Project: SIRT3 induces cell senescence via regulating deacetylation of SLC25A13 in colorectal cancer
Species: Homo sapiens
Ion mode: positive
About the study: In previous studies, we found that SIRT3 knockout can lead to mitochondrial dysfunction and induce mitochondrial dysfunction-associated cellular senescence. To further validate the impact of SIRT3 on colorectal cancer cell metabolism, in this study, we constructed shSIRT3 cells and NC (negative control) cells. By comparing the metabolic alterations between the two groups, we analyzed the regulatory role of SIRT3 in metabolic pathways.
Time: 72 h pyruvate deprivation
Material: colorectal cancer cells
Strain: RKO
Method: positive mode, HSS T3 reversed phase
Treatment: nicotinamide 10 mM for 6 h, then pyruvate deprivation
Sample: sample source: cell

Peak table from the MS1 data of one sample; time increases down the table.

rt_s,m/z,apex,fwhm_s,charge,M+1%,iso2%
139,269.0731,1.2e6,7,-,-,-
139,149.0262,1.2e6,30,-,-,-
139,158.1169,5.2e5,27,-,-,-
139,141.0904,4.3e5,7,-,-,-
139,141.0652,3.7e5,15,-,-,-
139,123.1165,3.7e5,18,-,-,-
139,348.1384,3.7e5,7,-,-,-
139,102.0372,3.2e5,9,-,-,-
140,136.0613,3.6e6,6,-,-,-
140,79.0216,3.1e6,14,-,-,-
140,115.0500,1.9e6,60,-,-,-
140,97.0285,1.8e6,45,-,-,-
140,138.0544,1.2e6,4,-,-,-
140,188.0910,4.1e5,15,-,-,-
140,265.2514,3.4e5,18,-,-,-
141,102.0914,4.0e6,67,-,-,-
141,103.0390,3.1e6,12,-,-,-
141,124.0390,2.2e6,10,1,9,-
141,247.0913,1.9e6,7,-,-,-
141,100.0394,1.5e6,382,-,-,-
141,113.0595,7.4e5,20,-,-,-
141,632.1234,6.6e5,10,-,-,-
141,286.1383,3.8e5,10,-,-,-
141,131.0157,3.2e5,9,-,-,-
142,90.0552,4.2e6,19,-,-,-
142,143.0333,3.2e6,10,-,-,-
142,112.0756,7.6e5,80,-,-,-
142,140.0700,7.1e5,8,-,-,-
142,155.1060,4.3e5,75,-,-,-
142,220.0807,3.7e5,14,-,-,-
143,250.1273,2.3e6,14,1,11,-
143,179.0443,7.0e5,9,-,-,-
143,232.1169,6.5e5,13,-,-,-
143,159.0645,3.6e5,27,-,-,-
143,267.0575,4.5e6,11,1,10,-
143,209.0548,3.0e6,9,1,11,-
143,138.0544,1.0e6,4,-,-,-
143,122.0598,7.5e5,93,-,-,-
143,352.0531,3.8e5,18,-,-,-
143,343.9923,3.5e5,5,-,-,-
143,302.0986,3.3e5,6,-,-,-
143,280.1378,3.2e5,12,-,-,-
144,152.0312,3.3e6,10,-,-,-
144,155.0445,1.3e6,11,-,-,-
144,259.0913,1.1e6,8,-,-,-
144,428.0347,1.0e6,15,-,-,-
144,242.6409,6.6e5,12,-,-,-
144,332.0670,5.0e5,12,-,-,-
144,484.2745,4.0e5,16,-,-,-
145,206.1014,3.8e6,23,1,11,-
145,86.0603,2.6e6,36,-,-,-
145,318.9973,3.4e5,6,-,-,-
146,168.0648,4.5e6,10,1,11,-
146,225.1304,5.4e5,19,-,-,-
146,230.9813,4.4e5,17,-,-,-
147,90.9479,2.4e6,32,-,-,-
147,137.0452,2.2e6,4,-,-,-
147,251.0683,5.1e5,12,-,-,-
147,263.1224,3.2e5,12,-,-,-
148,176.0910,1.9e6,15,1,12,-
148,97.0285,1.5e6,57,-,-,-
148,108.0443,1.2e6,31,-,-,-
148,85.0480,7.2e5,19,-,-,-
148,161.0955,3.8e5,13,-,-,-
149,102.0550,3.5e6,5,-,-,-
149,85.0286,3.1e6,9,-,-,-
149,308.0750,2.1e6,10,-,-,-
149,645.1819,8.4e5,6,1,34,-
149,360.0816,7.3e5,9,-,-,-
149,116.1068,6.0e5,17,-,-,-
149,307.9178,5.1e5,4,-,-,-
149,97.0761,4.5e5,13,-,-,-
149,124.0753,3.8e5,5,-,-,-
149,169.0965,3.5e5,21,-,-,-
150,124.0583,8.6e5,21,-,-,-
150,373.1026,7.3e5,10,-,-,-
150,146.9608,6.1e5,46,-,-,-
150,277.1020,5.3e5,5,-,-,-
150,284.2651,3.2e5,5,-,-,-
150,282.0994,3.2e5,17,-,-,-
150,143.0333,2.6e6,4,-,-,-
150,361.1808,1.6e6,5,-,-,-
150,440.1312,1.0e6,20,1,26,-
150,346.0455,9.6e5,19,-,-,-
150,113.0231,9.3e5,11,-,-,-
150,291.0629,9.1e5,10,-,-,-
150,668.0824,4.1e5,5,-,-,-
150,157.0853,3.2e5,20,-,-,-
151,179.0477,4.6e6,8,1,5,-
151,132.0763,3.1e6,14,-,-,-
151,233.0580,2.6e6,9,-,-,-
151,76.0220,2.2e6,9,-,-,-
151,124.0520,1.5e6,3,-,-,-
151,162.0210,1.4e6,8,-,-,-
151,77.0217,8.7e5,9,-,-,-
151,142.0314,6.5e5,9,-,-,-
151,245.0579,6.2e5,10,-,-,-
151,361.0009,4.9e5,6,-,-,-
151,79.0182,4.8e5,12,-,-,-
151,174.1118,3.8e5,20,-,-,-
